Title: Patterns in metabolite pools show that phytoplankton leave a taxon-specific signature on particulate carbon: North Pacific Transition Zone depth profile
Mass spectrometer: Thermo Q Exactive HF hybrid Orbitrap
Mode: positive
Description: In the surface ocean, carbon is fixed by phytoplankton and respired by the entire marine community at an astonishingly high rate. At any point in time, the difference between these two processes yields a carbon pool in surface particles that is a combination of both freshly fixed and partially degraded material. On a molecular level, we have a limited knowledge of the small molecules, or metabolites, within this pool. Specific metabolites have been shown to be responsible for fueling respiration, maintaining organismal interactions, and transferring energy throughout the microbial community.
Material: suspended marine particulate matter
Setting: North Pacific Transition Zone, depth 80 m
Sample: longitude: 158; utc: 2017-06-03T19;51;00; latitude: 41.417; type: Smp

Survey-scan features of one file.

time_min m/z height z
18.37 153.102 3.6e4 -
18.39 274.274 3.3e4 -
18.40 192.889 5.7e4 -
18.42 103.956 2.4e5 -
18.42 120.091 4.3e4 -
18.42 270.279 3.8e4 -
18.42 170.118 3.7e4 -
18.42 356.938 3.3e4 -
18.43 123.394 4.1e4 -
18.43 126.077 3.8e4 -
18.43 138.103 3.5e4 -
18.43 74.072 3.3e4 -
18.43 156.038 3.2e4 -
18.45 168.113 3.4e4 -
18.45 189.062 3.3e4 -
18.46 442.869 7.3e4 -
18.48 187.127 3.6e4 -
18.51 73.532 1.9e5 -
18.51 444.867 7.2e4 -
18.51 95.049 4.5e4 -
18.51 213.094 3.7e4 -
18.51 326.844 3.2e4 -
18.51 353.207 3.1e4 -
18.52 227.488 3.6e4 -
18.57 161.096 3.4e4 -
18.58 156.138 4.4e4 -
18.58 123.112 4.1e4 -
18.58 164.178 4.1e4 -
18.60 157.028 1.1e5 -
18.61 105.043 7.2e4 -
18.61 115.060 6.5e4 -
18.61 139.028 4.1e4 -
18.61 395.008 3.5e4 -
18.61 90.055 3.5e4 -
18.61 187.999 3.3e4 -
18.63 74.531 3.6e4 -
18.63 137.056 3.1e4 -
18.64 199.181 3.7e4 -
18.64 238.988 3.7e4 -
18.64 98.995 3.3e4 -
18.66 123.394 4.0e4 -
18.66 456.959 3.3e4 -
18.69 201.044 3.9e4 -
18.70 95.049 4.5e4 -
18.70 130.098 4.1e4 -
18.72 227.492 4.3e4 -
18.72 156.138 3.1e4 -
18.75 167.050 4.2e4 -
18.75 74.531 3.6e4 -
18.76 122.969 3.5e4 -
18.76 163.957 3.4e4 -
18.78 108.081 3.5e4 -
18.78 65.012 3.4e4 -
18.79 115.060 5.8e4 -
18.81 227.489 4.5e4 -
18.81 127.050 3.8e4 -
18.81 115.050 3.2e4 -
18.82 280.999 4.4e4 -
18.82 396.005 4.1e4 -
18.84 312.910 3.6e4 -
18.84 154.005 3.2e4 -
18.85 128.071 3.2e4 -
18.85 98.995 3.2e4 -
18.87 256.263 3.4e4 -
18.87 225.037 3.1e4 -
18.88 115.095 3.9e4 -
18.88 137.984 3.4e4 -
18.90 126.077 3.8e4 -
18.90 74.033 3.1e4 -
18.91 322.847 5.1e4 -
18.91 137.071 4.1e4 -
18.91 413.997 3.2e4 -
18.91 504.913 3.1e4 -
18.93 134.118 3.2e4 -
18.93 282.971 3.1e4 -
18.97 126.035 6.0e4 -
18.97 156.983 3.6e4 -
18.99 150.112 3.4e4 -
19.05 124.076 3.6e4 -
19.06 183.073 6.5e4 -
19.06 95.049 3.8e4 -
19.06 112.076 3.5e4 -
19.08 74.033 3.6e4 -
19.09 72.045 3.7e4 -
19.12 105.954 1.2e5 -
19.12 187.999 3.2e4 -
19.15 135.102 4.0e4 -
19.15 365.207 3.9e4 -
19.17 251.985 3.3e4 -
19.17 130.098 3.2e4 -
19.18 280.999 3.8e4 -
19.18 104.107 3.6e4 -
19.18 186.028 3.5e4 -
19.20 165.064 2.5e5 -
19.20 167.107 3.2e4 -
19.23 650.883 3.7e4 -
19.28 523.896 3.4e4 -
19.28 91.095 3.3e4 -
19.29 528.354 3.2e4 -
19.31 279.159 4.7e4 -
19.31 140.056 3.6e4 -
19.32 225.038 4.3e4 -
19.34 226.034 3.5e4 -
19.35 95.049 3.7e4 -
19.37 312.016 5.0e4 -
19.40 115.059 7.6e4 -
19.40 164.178 3.1e4 -
19.41 105.954 9.6e4 -
19.41 209.070 4.5e4 -
19.41 210.087 3.5e4 -
19.41 223.051 3.2e4 -
19.41 239.128 3.1e4 -
19.41 713.878 3.1e4 -
19.41 313.176 3.1e4 -
19.43 257.933 2.1e5 -
19.43 344.929 4.1e4 -
19.43 208.074 4.0e4 -
19.43 209.026 3.5e4 -
19.43 156.138 3.3e4 -
19.44 123.007 4.7e4 -
19.49 84.045 4.6e4 -
19.49 167.154 3.1e4 -
19.52 170.118 3.4e4 -
19.53 604.896 3.2e4 -
19.55 95.049 4.2e4 -
19.55 164.178 3.6e4 -
19.55 186.028 3.4e4 -
19.56 274.274 3.4e4 -
19.58 103.956 2.5e5 -
19.59 181.052 6.7e4 -
19.59 119.069 4.2e4 -
19.59 119.036 3.2e4 -
19.59 74.033 3.2e4 -
19.62 88.051 3.3e4 -
19.64 108.081 3.2e4 -
19.65 440.996 4.2e4 -
19.67 197.995 3.9e4 -
19.68 105.954 1.1e5 -
19.68 280.999 4.7e4 -
19.68 127.050 3.8e4 -
19.68 272.009 3.2e4 -
19.68 326.844 3.1e4 -
19.70 123.964 4.9e4 -
19.70 456.884 3.3e4 -
19.70 120.102 3.1e4 -
19.71 115.059 6.8e4 -
19.71 95.049 4.9e4 -
19.71 150.103 3.3e4 -
19.76 165.064 2.4e5 -
19.76 115.060 5.4e4 -
19.76 187.999 3.9e4 -
19.80 187.127 3.3e4 -
19.83 183.994 3.6e4 -
19.85 712.879 3.7e4 -
19.88 138.091 3.7e4 -
19.88 115.061 3.5e4 -
19.89 627.911 3.8e4 -
19.89 455.961 3.5e4 -
19.89 211.097 3.4e4 -
19.89 169.122 3.2e4 -
19.89 108.081 3.2e4 -
19.91 123.112 4.0e4 -
19.91 164.178 3.8e4 -
19.91 101.985 3.3e4 -
19.91 195.088 3.3e4 -
19.91 74.033 3.3e4 -
19.92 523.896 4.2e4 -
19.92 456.959 3.6e4 -
19.97 119.084 3.5e4 -
20.00 126.076 3.8e4 -
20.00 731.853 3.5e4 -
20.00 365.207 3.3e4 -
20.03 155.107 3.2e4 -
20.05 124.076 3.2e4 -
20.06 180.054 5.5e4 -
20.08 500.949 6.4e4 -
20.08 139.028 5.6e4 -
20.08 480.940 3.6e4 -
20.08 83.018 3.5e4 -
20.08 710.879 3.4e4 -
20.08 179.997 3.3e4 -
20.09 413.997 3.2e4 -
20.09 326.844 3.1e4 -
20.12 98.995 3.2e4 -
20.14 75.100 5.8e4 -
20.15 123.394 4.3e4 -
20.15 313.176 3.2e4 -
20.15 282.973 3.2e4 -
20.18 121.966 7.2e4 -
20.20 151.098 3.8e4 -
20.21 208.074 3.2e4 -
20.24 227.490 3.8e4 -
20.26 115.059 6.6e4 -
20.26 226.034 4.0e4 -
20.27 123.112 3.6e4 -
20.29 117.066 1.2e5 -
20.29 225.038 3.5e4 -
20.29 154.005 3.1e4 -
20.32 136.076 3.3e4 -
20.35 95.049 5.4e4 -
